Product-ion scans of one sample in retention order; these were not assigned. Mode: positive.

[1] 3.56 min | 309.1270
strong (>30%): 309.132
medium (5-30%): 307.150 288.113 286.065 266.102 263.060 246.054 245.046 245.016 208.003

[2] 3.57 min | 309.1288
strong (>30%): 309.131
medium (5-30%): 229.087 205.130 180.993 171.052 167.110 163.140 161.096 136.125 95.089

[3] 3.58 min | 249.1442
strong (>30%): 239.108 233.137 231.128 205.016 201.044 197.057 181.080 164.054 133.103 97.029

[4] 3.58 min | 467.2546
strong (>30%): 465.247 465.214 303.078
medium (5-30%): 397.262 314.112 309.147 292.903 277.196 189.087 121.024

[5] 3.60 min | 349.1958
strong (>30%): 349.198
medium (5-30%): 342.038 274.130 264.111 253.092 235.099 191.108 169.086 119.089 113.063

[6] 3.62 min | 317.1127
strong (>30%): 317.115 107.049
medium (5-30%): 291.037 251.090 231.019 229.052 185.039 177.005 149.056 97.029

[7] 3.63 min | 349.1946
strong (>30%): 349.196
medium (5-30%): 257.058 238.110 233.151 194.049 181.028 179.094 177.050 166.065 113.060

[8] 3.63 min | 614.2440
strong (>30%): 614.244 611.350 479.138 441.146 379.274 309.147 284.172 283.171 207.100 190.091

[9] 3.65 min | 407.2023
strong (>30%): 407.204 251.127
medium (5-30%): 391.191 345.147 293.136 289.089 228.140 190.042 143.089 123.039

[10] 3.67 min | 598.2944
strong (>30%): 598.300 184.073
medium (5-30%): 596.666 349.178 313.081 309.068 254.138 245.118 181.053 167.066

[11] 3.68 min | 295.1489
strong (>30%): 295.149 133.063
medium (5-30%): 287.140 279.761 277.179 261.180 257.013 177.090 144.113 121.066

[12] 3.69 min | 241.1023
strong (>30%): 241.105 209.156
medium (5-30%): 223.174 223.133 191.143 151.115 131.082 125.098 109.062 100.088

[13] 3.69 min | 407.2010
strong (>30%): 405.652 405.227 389.191 373.225 342.119 284.014 275.074 251.122 249.150 223.106

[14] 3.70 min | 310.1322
strong (>30%): 310.134 308.222 293.209 290.209 269.109 237.158 195.171 165.050 131.111 119.083

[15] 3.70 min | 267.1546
strong (>30%): 267.156
medium (5-30%): 265.142 204.147 191.100 165.094 147.083 146.977 121.101 97.066 81.070

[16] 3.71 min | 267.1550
strong (>30%): 267.158
medium (5-30%): 250.151 222.087 221.088 191.109 183.122 157.117 147.105 136.116 97.041

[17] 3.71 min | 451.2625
strong (>30%): 451.268 449.251
medium (5-30%): 449.287 449.174 375.179 249.144 237.110 200.107 197.079 127.075

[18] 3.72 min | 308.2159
strong (>30%): 291.163 278.135 271.129 255.170 216.086 213.122 132.057 115.113 113.050 93.069

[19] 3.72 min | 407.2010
strong (>30%): 407.202 405.228
medium (5-30%): 391.213 389.189 343.137 325.199 321.675 293.118 234.062 167.068

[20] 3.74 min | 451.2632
strong (>30%): 451.268 449.248
medium (5-30%): 413.219 399.165 281.132 279.113 272.123 254.123 233.153 121.038

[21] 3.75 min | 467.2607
strong (>30%): 465.257 465.209 430.241 349.167 296.167 267.114 238.083 195.069 121.064 93.073

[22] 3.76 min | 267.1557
strong (>30%): 267.155
medium (5-30%): 257.106 231.098 225.109 215.176 207.137 206.090 153.023 137.053 99.084

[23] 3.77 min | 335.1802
strong (>30%): 335.180
medium (5-30%): 319.170 293.220 278.012 275.187 274.061 212.120 168.075 165.058 130.063

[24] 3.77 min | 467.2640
strong (>30%): 467.262 465.246 449.267 179.067
medium (5-30%): 365.181 301.800 271.056 237.045 164.041 110.105

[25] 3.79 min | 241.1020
strong (>30%): 241.104
medium (5-30%): 237.048 232.040 213.031 206.073 189.129 165.025 146.061 107.085 107.046

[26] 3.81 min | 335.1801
strong (>30%): 335.181
medium (5-30%): 333.170 316.176 315.178 293.189 258.119 195.029 192.101 161.096 160.074

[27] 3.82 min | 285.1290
strong (>30%): 285.131 197.129
medium (5-30%): 270.165 251.138 249.109 235.080 205.124 171.141 119.087 113.059

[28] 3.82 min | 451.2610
strong (>30%): 451.262
medium (5-30%): 449.250 433.246 420.249 355.144 315.125 299.090 261.129 253.146 105.061

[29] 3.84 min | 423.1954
strong (>30%): 423.195 421.226
medium (5-30%): 407.241 394.009 373.110 282.146 277.074 232.122 221.120 147.117

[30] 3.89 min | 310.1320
strong (>30%): 308.252 289.070 279.216 233.148 225.053 215.191 211.894 211.077 207.138 101.066

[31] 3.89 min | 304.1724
strong (>30%): 302.156 268.173 267.216 222.946 181.050 180.071 177.088 159.070 123.119 113.061

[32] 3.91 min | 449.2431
strong (>30%): 447.228 335.186 313.134 305.196 295.153 227.141 223.092 218.122 166.052 109.062

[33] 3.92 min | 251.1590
strong (>30%): 251.161
medium (5-30%): 234.991 233.138 220.055 96.021
weak (<5%): 235.132 235.083 171.101 131.070 108.913

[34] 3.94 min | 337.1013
strong (>30%): 337.102
medium (5-30%): 335.217 335.183 324.179 312.281 303.088 292.200 255.126 253.186 249.144

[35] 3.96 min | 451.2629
strong (>30%): 451.268 449.251 449.221
medium (5-30%): 394.231 393.225 347.184 277.106 233.078 185.121 141.085

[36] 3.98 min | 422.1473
strong (>30%): 422.148 416.164 351.151 343.136 313.099 299.073 241.032 223.088 213.095 128.105

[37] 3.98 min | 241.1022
strong (>30%): 241.103
medium (5-30%): 229.079 223.049 222.113 207.108 192.004 169.042 156.053 155.069 105.030

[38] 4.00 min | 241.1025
strong (>30%): 241.106
medium (5-30%): 215.097 206.121 185.057 164.079 154.995 106.047 106.033 105.037 99.044

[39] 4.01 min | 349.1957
strong (>30%): 349.200
medium (5-30%): 327.126 278.118 259.087 252.111 251.204 238.159 220.934 163.061 99.046

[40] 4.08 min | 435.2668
strong (>30%): 435.267
medium (5-30%): 433.254 410.196 401.072 291.203 261.064 236.744 232.091 231.118 227.126

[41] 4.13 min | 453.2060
strong (>30%): 453.206 451.265
medium (5-30%): 433.254 339.076 309.169 297.171 276.165 271.108 162.065 149.060

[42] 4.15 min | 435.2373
strong (>30%): 435.238 433.258 433.221 432.275 398.115 227.076
medium (5-30%): 350.144 347.240 323.097 292.102

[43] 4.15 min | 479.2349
strong (>30%): 479.241 477.281 309.146 161.058
medium (5-30%): 461.222 459.271 444.265 321.115 267.118 173.134

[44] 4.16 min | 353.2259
strong (>30%): 353.228
medium (5-30%): 351.214 351.170 254.107 228.143 208.099 193.118 181.042 137.058 99.078

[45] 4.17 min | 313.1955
strong (>30%): 313.197 295.224 277.217
medium (5-30%): 203.178 165.135 149.060 143.110 139.108 109.069 95.084

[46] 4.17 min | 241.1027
strong (>30%): 241.102 231.102
medium (5-30%): 230.118 222.102 211.056 207.137 196.068 179.035 167.047 109.098

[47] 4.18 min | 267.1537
strong (>30%): 267.156
medium (5-30%): 249.151 236.123 189.074 123.079 122.105 121.099 120.088 93.069 85.057

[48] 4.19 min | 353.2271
strong (>30%): 353.228
medium (5-30%): 324.140 303.137 296.160 262.060 217.070 205.079 168.031 127.070 123.079

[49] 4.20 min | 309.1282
strong (>30%): 309.130
medium (5-30%): 280.161 271.141 266.908 251.049 248.159 230.060 209.153 129.099 99.078

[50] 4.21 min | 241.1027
strong (>30%): 241.105
medium (5-30%): 239.125 228.125 222.099 209.094 165.081 164.077 123.114 109.100 99.082

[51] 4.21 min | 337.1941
strong (>30%): 337.198
medium (5-30%): 335.155 321.167 319.185 317.172 221.117 202.075 197.023 181.087 125.004

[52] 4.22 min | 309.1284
strong (>30%): 309.131
medium (5-30%): 275.167 269.063 264.147 249.147 233.145 221.120 213.855 187.137 111.076

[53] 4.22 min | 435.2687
strong (>30%): 435.266
medium (5-30%): 433.263 433.230 229.074 216.088 202.105 189.115 177.056 122.089 111.045

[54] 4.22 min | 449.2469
strong (>30%): 449.250 447.238 429.266 417.282 333.177 279.115 246.145 245.143 157.089 101.058

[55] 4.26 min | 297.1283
strong (>30%): 297.132
medium (5-30%): 291.120 288.144 275.111 247.910 242.103 143.108 97.027
weak (<5%): 197.104 139.000

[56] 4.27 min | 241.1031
strong (>30%): 241.106 239.113
medium (5-30%): 231.928 223.050 222.158 199.041 176.984 164.073 129.053 108.848

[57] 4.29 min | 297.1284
strong (>30%): 297.131
medium (5-30%): 275.117 272.142 251.195 235.108 227.146 165.060 107.087 101.060 95.052

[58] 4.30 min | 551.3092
strong (>30%): 551.314 549.311 335.178 119.087
medium (5-30%): 533.312 319.122 267.061 239.085 137.074 115.961

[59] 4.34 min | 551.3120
strong (>30%): 551.311 549.305
medium (5-30%): 549.370 513.299 435.254 433.121 394.132 351.217 341.161 267.162

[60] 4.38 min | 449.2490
strong (>30%): 449.251 447.236
medium (5-30%): 401.121 347.678 291.133 275.186 259.176 249.150 213.983 207.096

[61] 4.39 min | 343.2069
strong (>30%): 343.206 324.940 309.202 163.075
medium (5-30%): 308.811 301.146 283.092 263.083 159.070 133.100

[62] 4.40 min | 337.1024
strong (>30%): 337.104 335.184
medium (5-30%): 321.210 306.154 295.208 269.096 228.159 165.066 163.051 105.071

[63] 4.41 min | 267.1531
strong (>30%): 267.155
medium (5-30%): 250.123 244.081 231.140 229.179 209.154 206.067 167.102 137.086 85.116

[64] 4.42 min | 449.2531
strong (>30%): 447.256 447.242 447.187 351.211 297.137 280.144 249.147 249.110 193.118 99.044

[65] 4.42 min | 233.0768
strong (>30%): 233.078
medium (5-30%): 229.964 218.084 217.070 211.065 209.068 163.073

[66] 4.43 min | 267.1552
strong (>30%): 267.157 231.137 223.130 109.104
medium (5-30%): 248.120 232.058 205.130 175.089 161.134 80.056

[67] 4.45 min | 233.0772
strong (>30%): 233.077 199.066 192.073 178.923 173.095
medium (5-30%): 231.058 217.108 214.102 191.092 115.077

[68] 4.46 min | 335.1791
strong (>30%): 335.180 275.166 243.117 243.086 241.174 207.080 195.065 167.106 107.042 85.064

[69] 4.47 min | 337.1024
strong (>30%): 337.102
medium (5-30%): 335.222 327.133 296.146 287.157 271.090 263.125 223.147 193.082 183.000

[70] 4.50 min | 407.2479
strong (>30%): 405.221 276.130 270.166 195.094 184.080 153.127 145.088 139.051 135.121 121.040

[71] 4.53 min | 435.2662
strong (>30%): 433.262 433.222 417.126 314.113 223.098 221.118 177.112 175.103 113.061 105.029

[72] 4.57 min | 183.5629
strong (>30%): 181.064 181.041 179.022 172.056 163.036 143.000
medium (5-30%): 180.027 155.116 119.088 118.999

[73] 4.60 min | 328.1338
strong (>30%): 194.068 113.059
medium (5-30%): 328.130 207.055 196.065 189.042 185.063 159.064 113.092 100.994

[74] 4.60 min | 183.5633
strong (>30%): 181.061 181.036 172.058 163.047 163.029 162.016 161.008 131.971 124.992 95.054

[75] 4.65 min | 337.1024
strong (>30%): 337.105 335.220 167.070
medium (5-30%): 335.181 285.207 277.113 240.127 217.035 205.022 195.127

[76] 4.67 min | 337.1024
strong (>30%): 337.105 335.219 335.181
medium (5-30%): 250.041 238.098 206.104 156.075 154.946 145.105 109.121

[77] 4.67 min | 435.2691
strong (>30%): 435.273
medium (5-30%): 433.252 415.268 393.062 385.135 381.124 306.130 275.137 264.183 126.100

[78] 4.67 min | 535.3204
strong (>30%): 533.315 533.269 533.258 419.242 335.179 234.163 205.041 153.089 123.042 99.041

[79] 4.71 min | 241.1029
strong (>30%): 241.102 113.060
medium (5-30%): 223.166 213.098 211.123 206.994 194.127 177.098 160.031 99.080

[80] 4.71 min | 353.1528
strong (>30%): 351.205 338.670 242.113 217.064 201.049 198.118 179.081 107.086 107.073 95.081

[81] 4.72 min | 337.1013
strong (>30%): 335.217 335.181 303.210 301.811 217.147 190.113 182.083 174.098 167.070 143.072

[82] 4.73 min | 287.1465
strong (>30%): 113.060
medium (5-30%): 285.295 285.133 269.171 241.231 240.230 229.074 169.092 114.063 107.052

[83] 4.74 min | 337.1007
strong (>30%): 337.103 335.221
medium (5-30%): 335.181 323.273 294.151 251.132 219.135 193.046 165.053 125.060

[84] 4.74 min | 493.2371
strong (>30%): 491.292 371.262 339.183 327.191 303.165 279.155 235.133 127.079 121.040 107.083

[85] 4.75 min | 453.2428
strong (>30%): 453.247 321.160 279.115 159.128 121.101
medium (5-30%): 451.262 437.246 423.055 303.144 223.124

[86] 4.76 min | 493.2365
strong (>30%): 493.241
medium (5-30%): 428.244 352.160 317.175 295.152 273.086 251.128 241.106 197.079 115.077

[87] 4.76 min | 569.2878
strong (>30%): 569.293 567.312
medium (5-30%): 566.383 561.235 395.204 381.190 349.143 233.127 177.054 128.082

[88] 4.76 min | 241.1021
strong (>30%): 241.104
medium (5-30%): 225.184 207.048 195.171 195.141 195.096 181.165 123.084 113.058 97.961

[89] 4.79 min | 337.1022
strong (>30%): 337.105
medium (5-30%): 335.179 334.024 329.041 327.836 320.158 299.238 279.188 228.239 162.042

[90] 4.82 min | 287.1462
strong (>30%): 113.060
medium (5-30%): 285.309 285.285 268.107 249.147 202.055 187.080 173.082 114.062 91.053

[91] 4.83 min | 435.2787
strong (>30%): 435.283 433.262
medium (5-30%): 417.280 388.251 269.142 265.106 151.119 139.052 129.094 97.063

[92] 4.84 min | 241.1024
strong (>30%): 241.104
medium (5-30%): 228.113 179.139 163.117 113.059 109.065 99.044

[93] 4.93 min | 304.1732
strong (>30%): 113.059
medium (5-30%): 302.160 287.120 285.136 275.094 256.270 156.078 139.042 130.995 114.060

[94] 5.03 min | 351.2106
strong (>30%): 337.088 319.204 305.096 293.199 268.094 216.113 200.102 160.089 157.125 99.088

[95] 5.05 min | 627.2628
strong (>30%): 627.267 227.122
medium (5-30%): 457.167 453.175 440.248 439.169 301.095 245.067 231.055 227.057

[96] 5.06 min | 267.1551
strong (>30%): 267.155 248.117
medium (5-30%): 249.191 230.075 229.040 226.063 223.135 203.166 192.145 180.060

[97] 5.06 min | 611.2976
strong (>30%): 611.306
medium (5-30%): 593.358 437.221 435.229 427.161 423.198 267.149 206.061 184.071 124.049

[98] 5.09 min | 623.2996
strong (>30%): 623.304
medium (5-30%): 621.374 621.364 621.290 528.211 461.544 437.215 435.186 381.135 248.114

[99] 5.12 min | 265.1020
strong (>30%): 265.103
medium (5-30%): 263.112 263.080 229.074 226.132 215.018 209.117 191.111 127.108 114.064

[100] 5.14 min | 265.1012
strong (>30%): 253.152 220.919 205.173 201.148 191.059 169.107 145.097 129.060 112.955 98.985

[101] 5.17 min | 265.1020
strong (>30%): 265.105
medium (5-30%): 249.152 239.119 235.080 218.196 191.021 174.056 133.094 99.044 98.977

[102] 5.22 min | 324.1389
strong (>30%): 324.143 280.125 277.141 155.035
medium (5-30%): 322.146 301.092 189.126 179.109 157.067 123.115

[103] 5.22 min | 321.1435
strong (>30%): 321.147 263.078 245.069 227.057 97.103
medium (5-30%): 319.106 277.149 170.114 125.095 123.116

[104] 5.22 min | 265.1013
strong (>30%): 236.084 221.050 221.020 195.124 181.080 155.102 145.102 121.064 107.051 97.061

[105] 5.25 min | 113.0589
strong (>30%): 113.058
medium (5-30%): 113.086 112.051 111.964

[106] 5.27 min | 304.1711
strong (>30%): 113.058
medium (5-30%): 302.301 298.192 264.130 237.179 198.187 129.092 127.072 109.108 81.884

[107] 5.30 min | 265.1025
strong (>30%): 265.104
medium (5-30%): 249.144 247.083 229.196 229.107 209.079 203.062 114.096 113.058 97.065

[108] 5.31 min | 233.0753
strong (>30%): 233.076 223.124
medium (5-30%): 218.134 216.132 213.922 123.077 97.989

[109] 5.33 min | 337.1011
strong (>30%): 337.100
medium (5-30%): 335.221 318.137 309.154 269.069 262.182 245.074 230.123 181.050 167.106

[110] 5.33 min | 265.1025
strong (>30%): 265.103 246.171 236.750 183.121 125.093
medium (5-30%): 249.125 183.049 163.147 137.132 115.068

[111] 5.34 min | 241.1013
strong (>30%): 241.105 177.164 129.058 107.056
medium (5-30%): 231.133 223.138 205.121 163.078 99.078 97.993

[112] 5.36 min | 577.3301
strong (>30%): 577.331 337.103
medium (5-30%): 557.346 338.108 329.210 265.141 265.098 261.106 140.051 107.081

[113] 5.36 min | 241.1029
strong (>30%): 241.104
medium (5-30%): 223.174 218.109 215.094 199.071 194.876 183.084 143.112 120.088 113.059

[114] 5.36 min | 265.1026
strong (>30%): 255.142 251.036 249.760 249.172 248.942 201.133 197.008 188.923 179.181
medium (5-30%): 196.017

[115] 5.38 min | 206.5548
strong (>30%): 197.010 160.990 105.032
medium (5-30%): 204.053 198.013 195.047 186.043 180.009 178.998 106.040

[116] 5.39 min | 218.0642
strong (>30%): 215.020 179.001 106.036 105.034
medium (5-30%): 204.053 197.010 195.049 186.041 160.990 135.083

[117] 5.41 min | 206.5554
strong (>30%): 197.009 178.999 105.033
medium (5-30%): 204.054 198.019 182.997 180.001 160.991 154.029 106.036

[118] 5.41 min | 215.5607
strong (>30%): 204.056 197.010 160.988 105.034
medium (5-30%): 196.051 195.104 195.026 189.043 177.034 151.146

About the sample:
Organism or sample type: Homo sapiens
Mass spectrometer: maXis
Sample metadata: clinical group: healthy; time: Week 4; material: skin swab, lower back; method: reverse phase C18, positive ESI, Maxis Impact II
Study: Lululemon clothes study
